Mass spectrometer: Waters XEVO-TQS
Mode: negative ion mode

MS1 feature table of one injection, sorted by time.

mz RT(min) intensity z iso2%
172.873 0.75 9.8e5 - -
255.157 0.75 6.9e5 - -
202.713 0.78 6.3e5 - -
94.425 0.82 1.2e6 - -
190.803 0.82 8.1e5 - -
195.157 0.85 1.2e6 - -
283.267 0.85 7.6e5 - -
218.914 0.85 6.6e5 - -
96.794 0.88 9.5e5 - -
325.911 0.88 8.2e5 - -
169.158 0.88 6.7e5 - -
325.719 0.88 5.1e5 - -
116.967 0.88 3.7e5 - -
95.065 0.92 1.8e6 - -
191.123 0.92 1.4e6 - -
703.713 0.92 7.0e5 - -
174.666 0.92 5.7e5 - -
254.837 0.92 4.2e5 - -
195.093 0.95 1.5e6 - -
340.061 0.99 9.1e5 - -
325.655 0.99 5.2e5 - -
194.453 1.02 1.1e6 - -
172.937 1.02 7.3e5 - -
282.819 1.02 7.3e5 - -
326.359 1.05 8.6e5 - -
96.602 1.05 6.6e5 - -
310.928 1.09 1.9e6 - -
194.645 1.09 1.5e6 - -
296.970 1.09 1.3e6 - -
96.858 1.09 1.2e6 - -
172.680 1.09 1.1e6 - -
296.777 1.09 6.1e5 - -
146.809 1.12 2.4e6 - -
95.321 1.12 9.8e5 - -
339.485 1.12 9.2e5 - -
283.075 1.12 8.6e5 - -
297.098 1.12 7.8e5 - -
296.841 1.12 6.2e5 - -
191.059 1.16 1.0e6 - -
339.549 1.16 9.0e5 - -
